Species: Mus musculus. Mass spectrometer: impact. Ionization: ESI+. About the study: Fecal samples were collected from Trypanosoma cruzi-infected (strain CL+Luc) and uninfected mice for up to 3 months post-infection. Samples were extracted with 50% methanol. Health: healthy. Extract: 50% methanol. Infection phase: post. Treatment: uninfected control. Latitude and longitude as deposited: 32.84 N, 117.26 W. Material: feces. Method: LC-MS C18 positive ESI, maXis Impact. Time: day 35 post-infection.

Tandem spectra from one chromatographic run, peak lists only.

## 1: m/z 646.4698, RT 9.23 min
Big peaks [> 33 %]: 89.0654 / 99.0862 / 115.0820 / 117.0975 / 133.0919 / 157.1276 / 175.1382 / 177.1189 / 389.2533 / 393.2117 / 447.2925 / 505.3363 / 563.3757 / 621.4172 / 625.3806 / 643.4110
Mid-size peaks [8–33 %]: 233.1774 / 371.2411

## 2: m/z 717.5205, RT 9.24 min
Big peaks [> 33 %]: 115.0810 / 117.0964 / 157.1266 / 175.1384 / 233.1803 / 389.2535 / 447.2955 / 563.3755
Mid-size peaks [8–33 %]: 87.0507 / 99.0863 / 108.0920 / 133.0916 / 313.2016 / 331.2144 / 448.3004 / 505.3375 / 621.4135 / 679.4614

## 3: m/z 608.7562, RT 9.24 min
Big peaks [> 33 %]: 117.0963 / 175.1374 / 389.2562 / 447.2960 / 505.3423 / 563.3802
Mid-size peaks [8–33 %]: 87.0511 / 133.0915 / 186.1280 / 233.1793 / 331.2123 / 333.1561 / 390.2584 / 410.2535 / 439.2644 / 449.2358 / 605.3994 / 605.7310

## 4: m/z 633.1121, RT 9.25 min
Big peaks [> 33 %]: 87.0505 / 89.0659 / 115.0813 / 117.0967 / 133.0915 / 157.1284 / 175.1382 / 233.1778 / 389.2511 / 447.2935 / 505.3341 / 563.3757
Mid-size peaks [8–33 %]: 99.0879 / 108.0902 / 177.1166 / 186.1288 / 349.1855 / 621.4195

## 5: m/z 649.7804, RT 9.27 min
Big peaks [> 33 %]: 117.0969 / 133.0924 / 157.1272 / 175.1372 / 233.1790 / 331.2103 / 389.2522 / 393.2136 / 440.2696 / 447.2944 / 498.3168 / 505.3367 / 563.3802 / 621.4196 / 625.3774
Mid-size peaks [8–33 %]: 87.0513 / 89.0661 / 313.2027

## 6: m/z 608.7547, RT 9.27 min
Big peaks [> 33 %]: 117.0970 / 157.1261 / 175.1391 / 389.2552 / 447.2965 / 605.4026 / 605.7380 / 606.0682
Mid-size peaks [8–33 %]: 99.0873 / 157.1144 / 177.1180 / 233.1794 / 331.2120 / 449.2391 / 505.3377 / 563.3544 / 564.3879 / 606.4108

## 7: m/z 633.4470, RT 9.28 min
Big peaks [> 33 %]: 87.0499 / 117.0967 / 133.0901 / 175.1381 / 331.2133 / 349.1897 / 389.2516 / 447.2948 / 505.3324 / 563.3770 / 621.4180
Mid-size peaks [8–33 %]: 89.0664 / 99.0883 / 157.1284 / 186.1285 / 233.1779 / 313.2036 / 581.3491

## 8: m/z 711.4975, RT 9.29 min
Big peaks [> 33 %]: 89.0658 / 99.0865 / 117.0968 / 133.0918 / 157.1256 / 175.1382 / 233.1805 / 708.1292 / 708.4678
Mid-size peaks [8–33 %]: 87.0500 / 115.0819 / 177.1188 / 393.2140 / 477.3039 / 637.4152 / 697.4372 / 707.7941 / 709.4728

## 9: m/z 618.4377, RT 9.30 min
Big peaks [> 33 %]: 115.0797 / 117.0970 / 133.0911 / 157.1286 / 175.1385 / 233.1809 / 305.1602 / 313.2019 / 389.2531 / 447.2956 / 479.2867 / 505.3372 / 540.0125 / 563.3752
Mid-size peaks [8–33 %]: 87.0505 / 89.0660 / 177.1183 / 595.3702

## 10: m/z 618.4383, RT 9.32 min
Big peaks [> 33 %]: 87.0505 / 99.0865 / 115.0820 / 117.0970 / 133.0910 / 157.1276 / 175.1386 / 233.1815 / 305.1603 / 389.2541 / 447.2923 / 505.3360 / 563.3796 / 595.3667
Mid-size peaks [8–33 %]: 313.2014 / 363.2056 / 421.2478 / 537.3250

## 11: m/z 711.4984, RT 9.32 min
Big peaks [> 33 %]: 115.0819 / 117.0965 / 133.0919 / 157.1280 / 175.1379 / 707.7979 / 708.1320
Mid-size peaks [8–33 %]: 89.0665 / 99.0879 / 166.0954 / 177.1185 / 233.1790 / 389.2554 / 447.2945 / 477.2964 / 505.3371 / 563.3804 / 708.4667

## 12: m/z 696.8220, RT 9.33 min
Big peaks [> 33 %]: 87.0505 / 89.0662 / 99.0870 / 115.0811 / 117.0977 / 133.0917 / 175.1373
Mid-size peaks [8–33 %]: 157.1284 / 177.1197 / 233.1815 / 389.2505 / 435.2612 / 447.2917 / 477.3092 / 505.3347 / 563.3760 / 565.3546 / 693.4515

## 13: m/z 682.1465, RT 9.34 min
Big peaks [> 33 %]: 89.0667 / 115.0818 / 117.0972 / 133.0919 / 175.1383 / 177.1181 / 233.1784 / 447.2886 / 679.4504
Mid-size peaks [8–33 %]: 99.0868 / 151.0909 / 157.1280 / 349.1839 / 389.2509 / 405.2483 / 505.3297 / 579.3676 / 621.4237

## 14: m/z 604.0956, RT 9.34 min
Big peaks [> 33 %]: 117.0976 / 133.0911 / 175.1393 / 389.2537 / 435.2575 / 447.2976 / 505.3389 / 563.3801
Mid-size peaks [8–33 %]: 87.0507 / 115.0810 / 157.1275 / 313.2024 / 331.2134 / 461.2930 / 490.3160 / 493.3034 / 519.3381 / 551.3402

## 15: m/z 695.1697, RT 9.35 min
Big peaks [> 33 %]: 99.0880 / 115.0816 / 117.0972 / 133.0917 / 157.1273 / 175.1383 / 177.1182 / 233.1786 / 389.2505 / 563.3790 / 621.4197 / 693.1187 / 693.4590
Mid-size peaks [8–33 %]: 89.0671 / 166.0947 / 447.2941 / 505.3352 / 692.7836

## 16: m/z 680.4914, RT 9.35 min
Big peaks [> 33 %]: 89.0671 / 115.0825 / 117.0973 / 133.0918 / 175.1373 / 177.1178 / 505.3422
Mid-size peaks [8–33 %]: 99.0864 / 157.1289 / 233.1799 / 389.2543 / 463.2915 / 563.3770 / 579.3716 / 609.3898 / 677.4292 / 678.4388 / 678.7809

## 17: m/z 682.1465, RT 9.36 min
Big peaks [> 33 %]: 99.0863 / 115.0813 / 117.0973 / 133.0916 / 175.1383 / 447.2926 / 505.3360 / 679.4537
Mid-size peaks [8–33 %]: 89.0657 / 157.1270 / 177.1181 / 233.1780 / 389.2537 / 463.2903 / 563.3685 / 621.4214 / 637.4182 / 669.4066

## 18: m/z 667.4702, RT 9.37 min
Big peaks [> 33 %]: 87.0499 / 89.0664 / 99.0862 / 115.0811 / 117.0974 / 133.0919 / 157.1272 / 175.1390 / 177.1158 / 233.1802 / 447.2989
Mid-size peaks [8–33 %]: 389.2553 / 419.2629 / 477.3088 / 537.3358 / 593.3885 / 609.3856 / 664.4347

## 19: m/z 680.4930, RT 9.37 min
Big peaks [> 33 %]: 87.0502 / 99.0870 / 115.0814 / 117.0969 / 133.0919 / 157.1275 / 175.1380 / 177.1175 / 447.2952 / 505.3401 / 563.3766 / 621.4187 / 678.4410
Mid-size peaks [8–33 %]: 89.0662 / 233.1792 / 389.2526 / 678.1052 / 678.7747

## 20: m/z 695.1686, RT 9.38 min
Big peaks [> 33 %]: 117.0969 / 133.0916 / 175.1377 / 389.2523 / 505.3388 / 563.3806 / 692.7840 / 693.1189 / 693.4543
Mid-size peaks [8–33 %]: 87.0517 / 99.0871 / 115.0811 / 233.1814 / 426.2544 / 447.2955 / 481.2641 / 621.4197 / 679.4645

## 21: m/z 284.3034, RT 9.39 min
Big peaks [> 33 %]: 284.2999
Mid-size peaks [8–33 %]: 84.0870 / 266.2895
Small peaks [≤ 8 %]: 70.0731 / 83.0905 / 98.1047 / 238.2586

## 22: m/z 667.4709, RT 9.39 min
Big peaks [> 33 %]: 87.0500 / 117.0971 / 133.0917 / 175.1383 / 233.1800 / 389.2538 / 447.2949 / 505.3352 / 563.3780
Mid-size peaks [8–33 %]: 99.0860 / 115.0810 / 157.1281 / 177.1183 / 349.1848 / 393.2166 / 593.3933 / 621.4227 / 625.3788

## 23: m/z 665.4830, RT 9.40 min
Big peaks [> 33 %]: 115.0814 / 117.0971 / 133.0916 / 157.1284 / 175.1383 / 177.1172 / 233.1797 / 389.2507 / 393.2136 / 447.2926
Mid-size peaks [8–33 %]: 87.0512 / 89.0647 / 99.0865 / 361.2250 / 505.3299 / 563.3755 / 621.4182 / 663.4246

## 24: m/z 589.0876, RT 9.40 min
Big peaks [> 33 %]: 117.0972 / 157.1277 / 175.1382 / 389.2566 / 447.2952 / 505.3352 / 507.3192 / 563.3761 / 565.3614 / 587.5533
Mid-size peaks [8–33 %]: 87.0501 / 115.0816 / 157.1089 / 233.1795 / 313.2004 / 331.2111 / 410.2629 / 449.2751

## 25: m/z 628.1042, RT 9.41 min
Big peaks [> 33 %]: 117.0977 / 157.1292 / 175.1388 / 389.2539 / 447.2986
Mid-size peaks [8–33 %]: 87.0498 / 115.0797 / 371.2432 / 391.2001 / 439.2654 / 449.2408 / 468.2899 / 505.3389 / 563.3811 / 565.3157 / 621.4294 / 625.0948 / 625.4207

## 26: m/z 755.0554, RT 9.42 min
Big peaks [> 33 %]: 99.0868 / 117.0970 / 157.1270 / 175.1382 / 233.1791 / 389.2545 / 447.2938 / 505.3352 / 563.3775 / 621.4200 / 679.4597 / 737.4990
Mid-size peaks [8–33 %]: 87.0504 / 115.0817 / 157.1113 / 186.1297 / 331.2133 / 564.3810

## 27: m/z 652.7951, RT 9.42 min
Big peaks [> 33 %]: 117.0972 / 133.0914 / 175.1376
Mid-size peaks [8–33 %]: 87.0488 / 89.0662 / 99.0857 / 115.0817 / 157.1280 / 177.1166 / 233.1796 / 349.1868 / 389.2505 / 419.2618 / 447.2951 / 505.3340 / 563.3698 / 621.4171 / 639.3972

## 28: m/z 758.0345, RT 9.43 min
Big peaks [> 33 %]: 758.0235
Mid-size peaks [8–33 %]: 117.0972 / 175.1381 / 389.2561 / 447.2952 / 505.3374 / 563.3782 / 621.4178
Small peaks [≤ 8 %]: 115.0804 / 157.1083 / 157.1264 / 186.1288 / 233.1790 / 564.3788 / 622.4234 / 679.4607 / 737.5042 / 756.5129

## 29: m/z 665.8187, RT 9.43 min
Big peaks [> 33 %]: 115.0808 / 117.0969 / 157.1280 / 175.1385 / 233.1793 / 389.2532 / 393.2146 / 447.2955 / 505.3374 / 563.3785 / 621.4208 / 663.4320 / 663.7682 / 664.1042
Mid-size peaks [8–33 %]: 87.0512 / 177.1197 / 371.2357 / 625.3782

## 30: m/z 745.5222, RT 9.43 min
Big peaks [> 33 %]: 99.0861 / 115.0817 / 117.0968 / 133.0914 / 157.1279 / 175.1381 / 233.1797 / 389.2532 / 447.2957 / 505.3373 / 563.3760 / 621.4186 / 679.4591 / 745.5149
Mid-size peaks [8–33 %]: 87.0509 / 331.2150 / 438.2901 / 737.5021

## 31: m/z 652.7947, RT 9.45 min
Big peaks [> 33 %]: 99.0862 / 115.0810 / 117.0970 / 133.0921 / 175.1385 / 177.1189 / 233.1798 / 313.2020 / 331.2089 / 349.1881 / 389.2536 / 447.2907 / 505.3358 / 563.3746 / 621.4190 / 639.3983 / 649.7646
Mid-size peaks [8–33 %]: 157.1271

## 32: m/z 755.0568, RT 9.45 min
Big peaks [> 33 %]: 115.0815 / 117.0967 / 157.1277 / 175.1381 / 233.1796 / 389.2550 / 447.2967 / 505.3365 / 563.3785 / 621.4178 / 679.4626 / 737.5029
Mid-size peaks [8–33 %]: 99.0864 / 133.0915 / 157.1090 / 186.1296 / 331.2141 / 564.3821

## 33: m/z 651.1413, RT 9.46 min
Big peaks [> 33 %]: 99.0864 / 117.0969 / 133.0926 / 175.1383 / 233.1790 / 349.1860 / 389.2527 / 447.2879 / 505.3367 / 563.3760 / 621.4197 / 639.3919 / 648.4434 / 648.6885 / 648.7571 / 648.9388 / 649.0898 / 649.4258

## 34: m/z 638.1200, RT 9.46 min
Big peaks [> 33 %]: 87.0504 / 89.0657 / 115.0818 / 117.0971 / 133.0916 / 157.1272 / 175.1383 / 177.1183 / 389.2554 / 447.2956 / 505.3375 / 563.3786 / 621.4166 / 635.4146 / 635.6575 / 635.9195
Mid-size peaks [8–33 %]: 233.1814 / 313.2028

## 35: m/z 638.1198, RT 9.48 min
Big peaks [> 33 %]: 115.0820 / 117.0970 / 133.0911 / 157.1278 / 175.1386 / 233.1781 / 363.2035 / 389.2548 / 421.2448 / 447.2966 / 505.3348 / 563.3778 / 595.3683 / 621.4187 / 635.4108
Mid-size peaks [8–33 %]: 99.0877 / 634.7498 / 635.6595

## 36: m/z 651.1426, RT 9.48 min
Big peaks [> 33 %]: 117.0968 / 175.1385 / 389.2525 / 447.2902 / 505.3362 / 563.3752 / 648.6882 / 648.7584 / 649.0916 / 649.4270
Mid-size peaks [8–33 %]: 133.0918 / 157.1279 / 233.1798 / 331.2141 / 621.4194 / 639.3913 / 648.4424 / 649.1909

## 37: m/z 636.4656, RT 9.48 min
Big peaks [> 33 %]: 87.0509 / 99.0862 / 115.0819 / 117.0970 / 133.0916 / 157.1289 / 175.1383 / 233.1788 / 363.2044 / 389.2529 / 447.2972 / 505.3380 / 563.3807 / 595.3698 / 621.4227 / 634.0840 / 634.4188 / 634.7554

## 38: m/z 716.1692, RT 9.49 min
Big peaks [> 33 %]: 87.0499 / 89.0664 / 99.0867 / 115.0823 / 117.0964 / 133.0915 / 157.1283 / 175.1380 / 177.1178 / 233.1784 / 713.1392
Mid-size peaks [8–33 %]: 144.0824 / 505.3314 / 535.3486 / 579.3719 / 712.4672 / 712.8000 / 713.4676

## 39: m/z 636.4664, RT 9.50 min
Big peaks [> 33 %]: 99.0863 / 117.0971 / 175.1379 / 233.1795 / 331.2138 / 363.2024 / 389.2537 / 421.2456 / 447.2962 / 505.3377 / 563.3821 / 621.4196 / 634.0810 / 634.4170 / 634.7491
Mid-size peaks [8–33 %]: 133.0914 / 157.1278 / 479.2871

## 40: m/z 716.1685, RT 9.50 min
Big peaks [> 33 %]: 89.0665 / 99.0874 / 115.0814 / 117.0972 / 133.0917 / 157.1276 / 175.1381 / 712.8038
Mid-size peaks [8–33 %]: 87.0510 / 166.0965 / 177.1175 / 233.1783 / 389.2541 / 505.3322 / 621.4178 / 712.4597 / 713.1379 / 713.4643

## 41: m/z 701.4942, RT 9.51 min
Big peaks [> 33 %]: 99.0870 / 115.0820 / 117.0972 / 133.0916 / 175.1380 / 698.4566 / 698.9552 / 699.4592
Mid-size peaks [8–33 %]: 87.0499 / 89.0665 / 157.1271 / 177.1176 / 233.1800 / 447.2877 / 463.2892 / 623.3966 / 651.4320 / 653.4109

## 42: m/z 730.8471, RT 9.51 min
Big peaks [> 33 %]: 99.0861 / 115.0815 / 117.0970 / 133.0915 / 157.1276 / 175.1377 / 233.1788 / 447.2955 / 505.3390 / 563.3779 / 727.1437 / 727.4785 / 727.8113
Mid-size peaks [8–33 %]: 87.0508 / 389.2522 / 621.4202 / 679.4622 / 728.1462

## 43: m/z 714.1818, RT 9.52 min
Big peaks [> 33 %]: 99.0868 / 115.0821 / 117.0976 / 133.0917 / 157.1276 / 175.1377 / 177.1182 / 233.1807 / 447.2966 / 563.3770 / 712.1345 / 712.4668
Mid-size peaks [8–33 %]: 87.0509 / 89.0658 / 144.0827 / 389.2501 / 505.3377 / 621.4177

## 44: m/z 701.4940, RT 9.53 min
Big peaks [> 33 %]: 87.0501 / 89.0657 / 99.0865 / 115.0814 / 117.0971 / 133.0907 / 157.1284 / 175.1385 / 233.1792 / 698.4550 / 698.9571 / 699.4608
Mid-size peaks [8–33 %]: 177.1188 / 447.2910 / 505.3372 / 563.3721 / 651.4305 / 653.4116

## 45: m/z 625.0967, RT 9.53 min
Big peaks [> 33 %]: 389.2546 / 447.2949 / 622.0308
Mid-size peaks [8–33 %]: 117.0964 / 133.0917 / 157.1278 / 175.1376 / 313.2036 / 331.2139 / 377.2175 / 432.2713 / 435.2588 / 490.3146 / 505.3356 / 563.3770 / 609.3853 / 621.4230 / 623.0305

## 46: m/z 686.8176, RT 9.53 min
Big peaks [> 33 %]: 115.0810 / 117.0970 / 133.0917 / 157.1279 / 175.1388
Mid-size peaks [8–33 %]: 89.0666 / 99.0861 / 177.1188 / 233.1793 / 377.2137 / 391.2356 / 565.3573 / 637.4166 / 681.4467 / 683.4564 / 683.7904 / 684.1202 / 684.4507

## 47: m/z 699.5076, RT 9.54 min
Big peaks [> 33 %]: 87.0508 / 99.0866 / 117.0970 / 133.0905 / 157.1278 / 175.1379 / 233.1785 / 697.4523 / 697.7924
Mid-size peaks [8–33 %]: 115.0810 / 177.1172 / 389.2522 / 447.2909 / 505.3331 / 563.3753 / 621.4144 / 696.2228 / 696.4709

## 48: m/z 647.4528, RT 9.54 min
Big peaks [> 33 %]: 99.0869 / 103.0464 / 115.0813 / 117.0971 / 157.1285 / 175.1372 / 233.1804 / 389.2534 / 447.2938 / 505.3372 / 563.3758 / 621.4172 / 625.0878
Mid-size peaks [8–33 %]: 87.0501 / 313.2017 / 333.1562 / 623.3682 / 625.4228

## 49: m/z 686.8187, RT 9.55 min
Big peaks [> 33 %]: 99.0866 / 115.0820 / 117.0968 / 133.0915 / 157.1278 / 175.1384 / 177.1171 / 683.4396 / 685.2119
Mid-size peaks [8–33 %]: 87.0494 / 89.0659 / 233.1806 / 447.2961 / 505.3334 / 563.3732 / 651.4329 / 683.7836 / 684.4608

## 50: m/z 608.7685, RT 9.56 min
Big peaks [> 33 %]: 99.0873 / 117.0975 / 133.0912 / 157.1281 / 175.1382 / 233.1789 / 313.2024 / 389.2523 / 391.2361 / 447.2961 / 449.2767 / 468.3016 / 505.3323 / 563.3818 / 565.3571
Mid-size peaks [8–33 %]: 115.0812 / 448.3022 / 605.4024

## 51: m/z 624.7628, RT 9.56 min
Big peaks [> 33 %]: 622.0309
Mid-size peaks [8–33 %]: 99.0871 / 115.0801 / 117.0975 / 133.0916 / 175.1382 / 313.2047 / 389.2551 / 432.2729 / 447.2970 / 461.2957 / 505.3376 / 540.0088 / 551.3399 / 563.3789 / 609.3854 / 621.4180 / 623.0347

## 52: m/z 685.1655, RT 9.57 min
Big peaks [> 33 %]: 99.0868 / 117.0969 / 133.0917 / 175.1376 / 177.1178 / 233.1797 / 447.2942 / 505.3340 / 683.1157 / 683.4489
Mid-size peaks [8–33 %]: 87.0492 / 89.0660 / 115.0809 / 157.1271 / 389.2525 / 563.3721 / 679.4611 / 682.7816

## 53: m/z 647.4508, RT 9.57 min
Big peaks [> 33 %]: 117.0962 / 175.1385 / 389.2532 / 447.2951 / 505.3347 / 563.3794 / 621.4193
Mid-size peaks [8–33 %]: 87.0505 / 99.0863 / 103.0448 / 115.0807 / 133.0930 / 157.1276 / 233.1795 / 331.2148 / 468.2872 / 623.3715 / 644.4294

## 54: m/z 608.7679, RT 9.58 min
Big peaks [> 33 %]: 99.0868 / 115.0815 / 117.0967 / 157.1255 / 175.1378 / 233.1790 / 313.2021 / 331.2138 / 371.2461 / 389.2557 / 391.2343 / 447.2946 / 468.3020 / 505.3373 / 507.3193 / 563.3774
Mid-size peaks [8–33 %]: 449.2752 / 565.3578

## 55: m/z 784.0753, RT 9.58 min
Big peaks [> 33 %]: 117.0971 / 157.1273 / 175.1384 / 186.1289 / 233.1796 / 389.2549 / 447.2950 / 505.3380 / 563.3782 / 621.4203 / 679.4602 / 737.5051 / 780.8470 / 781.1844 / 781.5193 / 781.8517
Mid-size peaks [8–33 %]: 115.0811 / 157.1102

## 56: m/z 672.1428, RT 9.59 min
Big peaks [> 33 %]: 87.0505 / 89.0674 / 99.0863 / 117.0973 / 133.0908 / 157.1276 / 175.1385 / 233.1783 / 447.2886 / 505.3372 / 669.4436
Mid-size peaks [8–33 %]: 115.0808 / 177.1188 / 389.2550 / 433.2826 / 623.3987 / 667.4250 / 668.7740

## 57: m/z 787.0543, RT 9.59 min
Big peaks [> 33 %]: 787.0435
Mid-size peaks [8–33 %]: 117.0967 / 175.1384 / 389.2543 / 447.2962 / 505.3358 / 563.3788 / 621.4215 / 679.4633
Small peaks [≤ 8 %]: 157.1094 / 186.1293 / 233.1784 / 313.2025 / 331.2141 / 564.3818 / 680.4667 / 737.5040 / 785.5325

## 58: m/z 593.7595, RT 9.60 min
Big peaks [> 33 %]: 117.0972 / 133.0905 / 157.1103 / 175.1383 / 331.2119 / 347.2114 / 371.2455 / 389.2558 / 390.2570 / 405.2469 / 446.2898 / 447.2950 / 463.2944 / 505.3366 / 521.3300 / 563.3804 / 579.3733 / 591.8861

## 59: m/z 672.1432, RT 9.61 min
Big peaks [> 33 %]: 87.0511 / 99.0860 / 117.0969 / 133.0920 / 157.1284 / 175.1381 / 389.2500 / 447.2931 / 505.3374 / 563.3771 / 621.4166
Mid-size peaks [8–33 %]: 115.0811 / 177.1180 / 233.1805 / 549.3615 / 581.3516 / 668.7759 / 669.4379

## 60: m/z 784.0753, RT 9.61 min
Big peaks [> 33 %]: 115.0821 / 117.0968 / 157.1087 / 157.1277 / 175.1385 / 186.1288 / 233.1791 / 389.2542 / 447.2965 / 505.3361 / 563.3805 / 621.4227 / 679.4613 / 737.5005 / 780.8471 / 781.1843 / 781.5180 / 781.8531

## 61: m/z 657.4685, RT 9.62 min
Big peaks [> 33 %]: 87.0512 / 99.0871 / 115.0821 / 117.0963 / 133.0905 / 157.1291 / 175.1378 / 177.1186 / 233.1801 / 389.2534 / 419.2645 / 447.2985 / 449.2773 / 505.3369 / 535.3448 / 563.3824 / 593.3912 / 654.4316

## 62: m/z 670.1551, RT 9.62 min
Big peaks [> 33 %]: 117.0969 / 133.0921 / 157.1275 / 175.1383 / 233.1792 / 389.2513 / 447.2957 / 505.3357 / 563.3738 / 621.4175 / 668.1033 / 668.4387
Mid-size peaks [8–33 %]: 87.0515 / 99.0872 / 115.0817 / 177.1188 / 349.1885 / 523.3112

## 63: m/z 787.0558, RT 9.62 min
Big peaks [> 33 %]: 99.0873 / 117.0972 / 157.1090 / 157.1266 / 175.1382 / 186.1295 / 233.1808 / 389.2552 / 447.2963 / 505.3390 / 563.3779 / 621.4209 / 679.4608 / 737.5022 / 785.5341
Mid-size peaks [8–33 %]: 313.2025 / 506.3420 / 564.3850

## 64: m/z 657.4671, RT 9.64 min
Big peaks [> 33 %]: 87.0505 / 99.0864 / 115.0810 / 117.0970 / 133.0912 / 157.1270 / 175.1381 / 233.1793 / 389.2560 / 447.2976 / 505.3377 / 563.3781 / 621.4210 / 653.4095 / 654.4318
Mid-size peaks [8–33 %]: 177.1174 / 537.3242 / 595.3715

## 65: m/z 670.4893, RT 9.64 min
Big peaks [> 33 %]: 117.0976 / 175.1385 / 389.2529 / 447.2931 / 505.3357 / 563.3766 / 621.4210 / 668.1046 / 668.4400 / 668.7727
Mid-size peaks [8–33 %]: 133.0920 / 157.1283 / 233.1803 / 349.1844 / 476.3029 / 523.3133 / 581.3508 / 639.3956

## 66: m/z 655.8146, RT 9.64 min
Big peaks [> 33 %]: 117.0969 / 157.1281 / 175.1383 / 233.1787 / 389.2545 / 447.2943 / 505.3366 / 563.3779 / 621.4209 / 653.4177 / 653.7659 / 654.0984
Mid-size peaks [8–33 %]: 99.0873 / 115.0799 / 133.0931 / 313.2015 / 421.2449 / 595.3668

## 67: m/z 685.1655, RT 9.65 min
Big peaks [> 33 %]: 117.0967 / 682.7817 / 683.1147 / 683.4512
Mid-size peaks [8–33 %]: 99.0873 / 115.0812 / 133.0924 / 157.1285 / 175.1386 / 177.1183 / 389.2555 / 393.2117 / 447.2941 / 505.3365 / 563.3784 / 621.4225 / 622.4252 / 679.4656

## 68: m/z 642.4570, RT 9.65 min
Big peaks [> 33 %]: 87.0503 / 115.0815 / 117.0965 / 133.0919 / 157.1276 / 175.1378 / 233.1786 / 389.2548 / 419.2666 / 447.2946 / 505.3363 / 563.3796 / 638.9182 / 639.1668 / 639.4206 / 639.6641 / 639.7657 / 640.0969

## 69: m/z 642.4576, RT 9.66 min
Big peaks [> 33 %]: 99.0861 / 115.0817 / 117.0967 / 133.0907 / 157.1275 / 175.1380 / 233.1788 / 389.2532 / 447.2966 / 505.3379 / 563.3760 / 639.1663 / 639.4172
Mid-size peaks [8–33 %]: 549.3649 / 551.3422 / 621.4221 / 638.9152 / 639.6693

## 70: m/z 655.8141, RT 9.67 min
Big peaks [> 33 %]: 115.0807 / 117.0968 / 133.0916 / 157.1280 / 175.1386 / 233.1800 / 313.2029 / 389.2524 / 447.2958 / 454.2867 / 505.3369 / 563.3779 / 621.4192 / 653.4225 / 653.7645 / 654.0982
Mid-size peaks [8–33 %]: 99.0875 / 425.2660

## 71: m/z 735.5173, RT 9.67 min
Big peaks [> 33 %]: 87.0505 / 99.0876 / 115.0815 / 117.0968 / 133.0915 / 157.1282 / 175.1390 / 233.1791 / 731.8153 / 732.1454 / 732.4814
Mid-size peaks [8–33 %]: 177.1181 / 389.2466 / 447.2930 / 505.3348 / 621.4152 / 709.4682 / 711.4498

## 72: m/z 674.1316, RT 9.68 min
Big peaks [> 33 %]: 117.0971 / 133.0920 / 157.1254 / 175.1389 / 233.1786 / 313.2046 / 349.1862 / 389.2538 / 418.2550 / 447.2919 / 476.2997 / 505.3299 / 563.3765 / 621.4201 / 639.3927
Mid-size peaks [8–33 %]: 115.0818 / 407.2283 / 581.3530

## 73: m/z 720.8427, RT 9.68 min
Big peaks [> 33 %]: 87.0506 / 99.0861 / 117.0969 / 133.0918 / 157.1277 / 175.1384 / 233.1794 / 717.8090
Mid-size peaks [8–33 %]: 89.0657 / 115.0813 / 177.1179 / 349.1873 / 463.2906 / 593.3854 / 681.4393 / 711.4546 / 717.4703 / 718.4801

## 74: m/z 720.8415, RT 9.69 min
Big peaks [> 33 %]: 87.0513 / 89.0662 / 99.0866 / 115.0810 / 117.0967 / 133.0920 / 157.1277 / 175.1379 / 717.8047
Mid-size peaks [8–33 %]: 177.1172 / 233.1806 / 389.2492 / 405.2490 / 593.3908 / 637.4126 / 653.4097 / 709.4719 / 717.4740
